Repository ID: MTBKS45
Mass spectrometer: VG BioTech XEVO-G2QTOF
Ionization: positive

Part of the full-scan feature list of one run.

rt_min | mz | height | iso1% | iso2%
14.06 | 143.960 | 4.2e2 | - | -
14.06 | 145.929 | 3.2e2 | - | -
14.06 | 186.959 | 4.9e2 | - | -
14.06 | 117.936 | 3.2e2 | - | -
14.06 | 159.966 | 3.8e2 | - | -
14.08 | 145.932 | 3.8e2 | - | -
14.09 | 118.943 | 4.2e2 | - | -
14.09 | 130.970 | 3.9e2 | - | -
14.09 | 163.940 | 3.7e2 | - | -
14.10 | 145.955 | 2.7e2 | - | -
14.10 | 163.943 | 2.9e2 | - | -
14.12 | 143.962 | 3.8e2 | - | -
14.12 | 113.964 | 4.3e2 | - | -
14.12 | 182.987 | 2.9e2 | - | -
14.13 | 117.936 | 2.7e2 | - | -
14.13 | 186.957 | 6.4e2 | - | -
14.13 | 145.932 | 3.1e2 | - | -
14.14 | 130.967 | 4.3e2 | - | -
14.16 | 143.959 | 3.5e2 | - | -
14.17 | 130.966 | 3.0e2 | - | -
14.18 | 143.961 | 3.5e2 | - | -
14.18 | 182.986 | 2.7e2 | - | -
14.18 | 163.943 | 3.9e2 | - | -
14.18 | 145.930 | 3.3e2 | - | -
14.19 | 128.951 | 2.9e2 | - | -
14.20 | 176.973 | 3.4e2 | - | -
14.21 | 113.963 | 3.1e2 | - | -
14.21 | 186.960 | 5.5e2 | - | -
14.22 | 163.940 | 3.4e2 | - | -
14.23 | 118.943 | 4.1e2 | - | -
14.24 | 145.931 | 3.4e2 | - | -
14.24 | 128.949 | 2.9e2 | - | -
14.28 | 143.963 | 3.8e2 | - | -
14.31 | 145.927 | 2.7e2 | - | -
14.31 | 159.966 | 5.4e2 | - | -
14.32 | 145.931 | 3.9e2 | - | -
14.33 | 163.940 | 3.7e2 | - | -
14.33 | 118.943 | 3.5e2 | - | -
14.34 | 145.928 | 3.9e2 | - | -
14.35 | 163.940 | 4.3e2 | - | -
14.36 | 145.929 | 4.5e2 | - | -
14.36 | 113.964 | 3.9e2 | - | -
14.38 | 130.967 | 5.0e2 | - | -
14.38 | 163.937 | 3.5e2 | - | -
14.39 | 176.973 | 3.0e2 | - | -
14.40 | 113.964 | 3.0e2 | - | -
14.41 | 163.941 | 3.8e2 | - | -
14.41 | 176.974 | 3.4e2 | - | -
14.41 | 145.930 | 2.9e2 | - | -
14.42 | 118.943 | 3.0e2 | - | -
14.42 | 159.969 | 5.9e2 | - | -
14.42 | 176.970 | 2.9e2 | - | -
14.43 | 113.964 | 3.2e2 | - | -
14.45 | 159.967 | 4.0e2 | - | -
14.45 | 143.958 | 3.0e2 | - | -
14.45 | 163.943 | 2.8e2 | - | -
14.46 | 182.985 | 2.9e2 | - | -
14.46 | 163.940 | 4.6e2 | - | -
14.47 | 176.972 | 3.3e2 | - | -
14.48 | 128.951 | 3.0e2 | - | -
14.49 | 186.957 | 6.1e2 | - | -
14.50 | 130.963 | 3.8e2 | - | -
14.50 | 143.957 | 3.1e2 | - | -
14.51 | 117.936 | 3.4e2 | - | -
14.53 | 145.931 | 2.9e2 | - | -
14.53 | 128.951 | 4.2e2 | - | -
14.54 | 159.972 | 5.7e2 | - | -
14.54 | 117.934 | 3.0e2 | - | -
14.55 | 113.963 | 3.6e2 | - | -
14.56 | 139.963 | 2.6e2 | - | -
14.56 | 176.974 | 3.1e2 | - | -
14.57 | 130.965 | 4.0e2 | - | -
14.57 | 186.957 | 6.2e2 | - | -
14.57 | 143.963 | 3.5e2 | - | -
14.57 | 130.967 | 4.5e2 | 13 | -
14.58 | 113.965 | 3.5e2 | - | -
14.58 | 154.968 | 2.6e2 | - | -
14.58 | 182.989 | 3.2e2 | - | -
14.58 | 176.971 | 2.7e2 | - | -
14.59 | 145.930 | 2.9e2 | - | -
14.59 | 139.965 | 3.1e2 | - | -
14.61 | 145.930 | 3.6e2 | - | -
14.63 | 182.982 | 2.7e2 | - | -
14.63 | 113.964 | 4.4e2 | - | -
14.64 | 130.965 | 3.3e2 | - | -
14.65 | 143.960 | 4.3e2 | - | -
14.66 | 128.953 | 3.1e2 | - | -
14.66 | 182.985 | 2.8e2 | - | -
14.67 | 113.966 | 3.0e2 | - | -
14.67 | 159.973 | 2.7e2 | - | -
14.68 | 143.956 | 3.5e2 | - | -
14.69 | 128.951 | 3.6e2 | - | -
14.70 | 118.944 | 2.9e2 | - | -
14.70 | 163.940 | 2.8e2 | - | -
14.71 | 158.002 | 2.8e2 | - | -
14.72 | 158.006 | 2.9e2 | - | -
14.73 | 117.936 | 2.8e2 | - | -
14.73 | 130.967 | 4.4e2 | - | -
14.74 | 159.971 | 4.2e2 | - | -
14.74 | 176.972 | 3.5e2 | 9 | -
